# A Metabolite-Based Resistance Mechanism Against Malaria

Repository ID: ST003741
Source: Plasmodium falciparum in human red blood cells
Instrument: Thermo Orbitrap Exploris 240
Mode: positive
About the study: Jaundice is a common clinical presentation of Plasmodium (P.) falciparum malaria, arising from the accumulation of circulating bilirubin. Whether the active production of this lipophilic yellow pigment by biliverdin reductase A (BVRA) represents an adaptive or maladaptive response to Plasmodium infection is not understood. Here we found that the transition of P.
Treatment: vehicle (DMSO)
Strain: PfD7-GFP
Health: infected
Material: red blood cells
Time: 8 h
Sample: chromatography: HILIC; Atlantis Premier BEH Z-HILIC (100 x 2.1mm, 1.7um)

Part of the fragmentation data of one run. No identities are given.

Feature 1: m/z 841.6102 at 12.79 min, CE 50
peak_list <- data.frame(mz = c(1169.5105, 1189.5829, 2633.0562),
  intensity = c(88, 99, 100))

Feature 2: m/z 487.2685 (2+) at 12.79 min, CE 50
peak_list <- data.frame(mz = c(107.7956, 148.6355, 168.5875, 205.1417),
  intensity = c(100, 85, 85, 82))

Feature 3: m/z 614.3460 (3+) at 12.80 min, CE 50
peak_list <- data.frame(mz = c(249.0457, 478.3895, 609.2095, 1286.2173),
  intensity = c(68, 79, 86, 100))

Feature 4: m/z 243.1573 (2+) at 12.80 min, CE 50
peak_list <- data.frame(mz = c(59.9766, 60.0027, 70.0653, 78.2419, 84.0442, 88.0181, 125.5849, 127.7747, 147.3817),
  intensity = c(53, 55, 92, 51, 100, 61, 60, 63, 60))

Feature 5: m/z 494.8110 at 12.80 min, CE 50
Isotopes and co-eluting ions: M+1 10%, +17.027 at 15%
peak_list <- data.frame(mz = c(113.1111, 262.4565),
  intensity = c(85, 100))

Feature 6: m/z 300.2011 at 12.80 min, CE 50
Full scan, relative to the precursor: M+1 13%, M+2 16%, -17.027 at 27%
peak_list <- data.frame(mz = c(60.1128, 66.8964, 76.4162, 140.0699, 224.5378, 229.1895),
  intensity = c(82, 100, 95, 87, 90, 100))

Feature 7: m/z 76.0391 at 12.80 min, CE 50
peak_list <- data.frame(mz = c(52.3448, 76.0394),
  intensity = c(76, 100))

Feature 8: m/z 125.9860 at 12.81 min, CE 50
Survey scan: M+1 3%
peak_list <- data.frame(mz = c(84.9595, 108.0445, 112.0369),
  intensity = c(68, 100, 42))

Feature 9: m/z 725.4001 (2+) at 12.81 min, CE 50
peak_list <- data.frame(mz = c(172.9638, 219.9948, 269.3105, 397.7354, 428.2317, 431.0246, 453.9453, 696.2294, 937.4278, 1165.2808),
  intensity = c(71, 77, 71, 79, 89, 100, 79, 78, 98, 82))

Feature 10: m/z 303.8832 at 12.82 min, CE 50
peak_list <- data.frame(mz = c(58.0651, 91.0540, 208.8822, 212.2362),
  intensity = c(36, 100, 8, 26))

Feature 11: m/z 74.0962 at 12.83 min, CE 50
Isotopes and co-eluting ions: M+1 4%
peak_list <- data.frame(mz = c(46.0650, 74.0963),
  intensity = c(11, 100))

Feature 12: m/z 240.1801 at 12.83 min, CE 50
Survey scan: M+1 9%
peak_list <- data.frame(mz = c(85.1215, 90.7635, 94.7301, 99.4943, 118.3038),
  intensity = c(89, 88, 86, 95, 100))

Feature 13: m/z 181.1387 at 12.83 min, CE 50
peak_list <- data.frame(mz = c(52.4712, 61.0589, 73.6830, 74.0785, 93.2032, 97.5069, 103.3376),
  intensity = c(25, 31, 26, 100, 33, 24, 25))

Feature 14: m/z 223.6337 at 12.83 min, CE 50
peak_list <- data.frame(mz = c(51.1896, 54.8216, 59.5921, 70.0652, 77.9800, 144.6965, 153.7977),
  intensity = c(38, 52, 47, 100, 41, 40, 45))

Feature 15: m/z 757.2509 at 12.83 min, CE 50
peak_list <- data.frame(mz = c(84.0805, 86.0963, 110.0714, 251.7155, 544.4589),
  intensity = c(72, 52, 100, 50, 44))

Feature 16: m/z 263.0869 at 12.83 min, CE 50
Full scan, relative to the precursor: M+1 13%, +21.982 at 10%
peak_list <- data.frame(mz = c(64.6193, 69.5768, 70.8561, 124.5254, 149.6684, 163.5278, 198.0359),
  intensity = c(79, 75, 87, 79, 100, 80, 77))

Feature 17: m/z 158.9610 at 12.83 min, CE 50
peak_list <- data.frame(mz = c(72.0809, 130.0499, 131.1186, 144.0568),
  intensity = c(100, 46, 74, 43))

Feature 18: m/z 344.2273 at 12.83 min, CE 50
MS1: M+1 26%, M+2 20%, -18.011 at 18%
peak_list <- data.frame(mz = c(81.0331, 94.1166, 144.0025, 184.0736),
  intensity = c(100, 61, 56, 88))

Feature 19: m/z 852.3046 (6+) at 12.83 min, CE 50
peak_list <- data.frame(mz = c(361.8072, 4628.3555),
  intensity = c(84, 100))

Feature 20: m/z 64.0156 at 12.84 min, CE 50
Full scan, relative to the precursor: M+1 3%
peak_list <- data.frame(mz = c(41.6470, 53.8712, 59.0633),
  intensity = c(69, 100, 85))

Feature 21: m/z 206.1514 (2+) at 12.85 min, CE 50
peak_list <- data.frame(mz = c(58.0649, 62.0681, 68.4335, 79.1601, 84.0809, 102.6347, 206.1523),
  intensity = c(45, 24, 32, 26, 29, 26, 100))

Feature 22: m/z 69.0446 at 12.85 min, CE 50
peak_list <- data.frame(mz = c(41.9048, 42.0022, 56.7224, 69.0446),
  intensity = c(10, 9, 11, 100))

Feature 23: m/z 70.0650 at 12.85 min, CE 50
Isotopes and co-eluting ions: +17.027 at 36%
peak_list <- data.frame(mz = c(70.0651),
  intensity = c(100))

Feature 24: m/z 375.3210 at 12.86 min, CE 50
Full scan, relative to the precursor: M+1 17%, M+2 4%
peak_list <- data.frame(mz = c(53.5907, 74.6761, 77.9529, 92.8218, 228.4133, 228.4386, 307.2392, 358.4091),
  intensity = c(62, 63, 63, 60, 100, 81, 76, 89))

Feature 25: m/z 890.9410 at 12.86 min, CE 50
peak_list <- data.frame(mz = c(1282.0276, 2875.6287),
  intensity = c(100, 98))

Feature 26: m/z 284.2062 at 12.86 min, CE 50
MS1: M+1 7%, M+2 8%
peak_list <- data.frame(mz = c(127.7548),
  intensity = c(100))

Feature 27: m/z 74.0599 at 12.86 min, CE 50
peak_list <- data.frame(mz = c(46.0650, 74.0599),
  intensity = c(100, 6))

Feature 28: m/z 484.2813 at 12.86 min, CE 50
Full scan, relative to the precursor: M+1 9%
peak_list <- data.frame(mz = c(72.0808, 84.4024, 85.5748, 86.0965, 105.8048, 144.4768, 216.3671, 291.8111),
  intensity = c(100, 49, 43, 52, 42, 48, 42, 47))

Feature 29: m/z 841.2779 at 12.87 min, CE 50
peak_list <- data.frame(mz = c(404.5412, 513.0452, 516.3840, 522.4509, 605.2052, 617.4995, 675.0118, 721.6396, 767.4374, 778.4272, 802.4083, 818.0399),
  intensity = c(90, 80, 94, 78, 85, 83, 95, 100, 83, 88, 81, 89))

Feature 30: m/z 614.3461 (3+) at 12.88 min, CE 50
peak_list <- data.frame(mz = c(158.1695, 251.6062, 498.5882, 511.2658),
  intensity = c(94, 97, 96, 100))

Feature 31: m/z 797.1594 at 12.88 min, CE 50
peak_list <- data.frame(mz = c(439.4655, 442.8416),
  intensity = c(86, 100))

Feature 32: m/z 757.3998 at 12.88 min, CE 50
peak_list <- data.frame(mz = c(84.0808, 86.0962, 110.0709, 116.9149, 202.0105, 337.2307, 406.2741, 674.0805),
  intensity = c(73, 63, 100, 44, 44, 46, 47, 57))

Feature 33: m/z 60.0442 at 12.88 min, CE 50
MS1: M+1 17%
peak_list <- data.frame(mz = c(42.0337, 43.0177, 60.0443),
  intensity = c(2, 36, 100))

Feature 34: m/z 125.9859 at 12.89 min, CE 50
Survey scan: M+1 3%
peak_list <- data.frame(mz = c(51.1425, 52.6639, 69.5413),
  intensity = c(99, 96, 100))

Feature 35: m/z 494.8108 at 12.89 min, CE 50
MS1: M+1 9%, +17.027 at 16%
peak_list <- data.frame(mz = c(79.0077, 84.1191, 133.1706, 237.1334, 294.8863, 426.1913, 486.7989),
  intensity = c(78, 77, 73, 87, 73, 100, 77))

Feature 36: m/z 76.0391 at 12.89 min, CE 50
peak_list <- data.frame(mz = c(45.4226, 76.0388),
  intensity = c(100, 82))

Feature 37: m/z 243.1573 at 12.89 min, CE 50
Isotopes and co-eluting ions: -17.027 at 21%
peak_list <- data.frame(mz = c(54.9654, 71.9408, 84.0441, 84.0806, 105.0458),
  intensity = c(74, 83, 100, 99, 70))

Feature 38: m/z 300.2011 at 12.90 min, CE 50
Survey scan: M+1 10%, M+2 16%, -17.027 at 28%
peak_list <- data.frame(mz = c(73.4299, 85.2573, 96.6264, 154.5759),
  intensity = c(89, 100, 91, 96))

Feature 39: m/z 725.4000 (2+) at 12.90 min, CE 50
peak_list <- data.frame(mz = c(163.2304, 191.8242, 309.4442, 525.2143, 684.0065),
  intensity = c(98, 100, 90, 96, 93))

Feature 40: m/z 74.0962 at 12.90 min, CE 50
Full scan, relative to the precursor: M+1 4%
peak_list <- data.frame(mz = c(46.0650, 74.0963),
  intensity = c(11, 100))

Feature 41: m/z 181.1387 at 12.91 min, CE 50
peak_list <- data.frame(mz = c(61.0589, 74.0784, 135.1148, 169.8471, 181.1390),
  intensity = c(27, 100, 11, 10, 16))

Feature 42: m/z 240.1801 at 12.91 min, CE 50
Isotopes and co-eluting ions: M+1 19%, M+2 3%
peak_list <- data.frame(mz = c(74.6351, 88.4113, 94.9075, 113.9370, 159.8491, 196.2972, 215.3128, 217.3763),
  intensity = c(76, 78, 100, 76, 68, 68, 75, 74))

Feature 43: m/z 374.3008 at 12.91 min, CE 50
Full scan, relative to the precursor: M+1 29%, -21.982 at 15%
peak_list <- data.frame(mz = c(53.2221, 83.8543, 84.0494, 194.8296, 214.7606),
  intensity = c(86, 92, 100, 90, 89))

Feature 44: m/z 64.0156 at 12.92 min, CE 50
peak_list <- data.frame(mz = c(64.2500),
  intensity = c(100))

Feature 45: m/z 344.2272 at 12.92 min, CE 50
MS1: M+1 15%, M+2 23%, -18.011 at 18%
peak_list <- data.frame(mz = c(51.9795, 81.0335, 84.9833, 86.0961, 184.0731),
  intensity = c(34, 100, 31, 40, 94))

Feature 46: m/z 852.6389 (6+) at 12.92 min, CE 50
peak_list <- data.frame(mz = c(401.6669, 483.5241, 539.4727, 610.3860, 642.6077, 825.4902, 933.6631, 1017.0765, 1178.9008, 1317.3629, 1516.2263, 1778.7693, 1846.0618, 2010.8384, 2203.2656, 3126.7673, 3150.6990, 3323.4680, 3464.4556, 3781.6077, 4574.3706, 4924.8120),
  intensity = c(77, 75, 98, 72, 70, 71, 73, 86, 86, 72, 92, 83, 76, 83, 83, 94, 90, 83, 76, 93, 82, 100))

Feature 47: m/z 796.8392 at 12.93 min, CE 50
peak_list <- data.frame(mz = c(780.9184),
  intensity = c(100))

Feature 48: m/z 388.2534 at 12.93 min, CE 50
peak_list <- data.frame(mz = c(86.8704, 177.5080),
  intensity = c(100, 95))

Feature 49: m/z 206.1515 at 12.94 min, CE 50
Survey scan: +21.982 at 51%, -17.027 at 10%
peak_list <- data.frame(mz = c(49.0253, 58.0651, 65.0721, 73.9431, 84.0806, 136.8432, 206.1523),
  intensity = c(36, 47, 41, 37, 64, 37, 100))

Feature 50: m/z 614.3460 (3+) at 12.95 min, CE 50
peak_list <- data.frame(mz = c(159.0893, 213.1596, 567.1688, 583.9408),
  intensity = c(100, 81, 77, 80))

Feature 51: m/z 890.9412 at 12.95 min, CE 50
peak_list <- data.frame(mz = c(570.6374, 767.4448, 845.5511, 860.5633),
  intensity = c(70, 75, 100, 95))

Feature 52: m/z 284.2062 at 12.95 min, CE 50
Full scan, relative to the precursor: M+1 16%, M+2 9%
peak_list <- data.frame(mz = c(71.4096, 79.8247, 96.2165, 97.3121, 111.1681, 119.4890, 140.0403, 246.3613, 273.2504),
  intensity = c(86, 93, 86, 83, 78, 83, 100, 97, 81))

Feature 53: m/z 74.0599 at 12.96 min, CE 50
peak_list <- data.frame(mz = c(46.0650, 74.0600),
  intensity = c(100, 7))

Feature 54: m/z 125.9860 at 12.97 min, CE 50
peak_list <- data.frame(mz = c(41.0442, 42.6707, 51.2508, 53.3448, 108.0443),
  intensity = c(43, 37, 31, 31, 100))

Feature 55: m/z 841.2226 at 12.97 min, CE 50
peak_list <- data.frame(mz = c(424.0177),
  intensity = c(100))

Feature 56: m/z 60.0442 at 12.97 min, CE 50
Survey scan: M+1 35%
peak_list <- data.frame(mz = c(42.0339, 43.0178, 60.0443),
  intensity = c(2, 41, 100))

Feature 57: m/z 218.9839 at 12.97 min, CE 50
peak_list <- data.frame(mz = c(51.5060, 154.9421, 164.4909, 212.4414),
  intensity = c(81, 100, 82, 79))

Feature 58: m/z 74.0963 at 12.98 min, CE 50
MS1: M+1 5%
peak_list <- data.frame(mz = c(46.0651, 74.0964),
  intensity = c(11, 100))

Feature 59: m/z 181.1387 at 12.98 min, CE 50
peak_list <- data.frame(mz = c(61.0590, 63.9576, 74.0785, 121.0873, 135.1146, 177.9401, 181.1392),
  intensity = c(40, 9, 100, 14, 15, 8, 25))

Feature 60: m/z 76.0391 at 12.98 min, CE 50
peak_list <- data.frame(mz = c(52.3843, 56.6118, 62.3377),
  intensity = c(100, 94, 86))

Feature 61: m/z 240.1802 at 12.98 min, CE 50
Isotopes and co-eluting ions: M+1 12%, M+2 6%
peak_list <- data.frame(mz = c(67.5677, 204.0122, 209.0851),
  intensity = c(100, 96, 90))

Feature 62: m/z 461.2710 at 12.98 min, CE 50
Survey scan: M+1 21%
peak_list <- data.frame(mz = c(74.0601, 84.0809, 129.0662, 130.0862, 216.0983, 352.8240),
  intensity = c(93, 100, 66, 83, 95, 59))

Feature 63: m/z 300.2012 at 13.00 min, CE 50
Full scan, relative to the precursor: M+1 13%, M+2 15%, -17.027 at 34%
peak_list <- data.frame(mz = c(50.6998, 68.9261, 89.3826, 139.6902),
  intensity = c(90, 90, 100, 97))
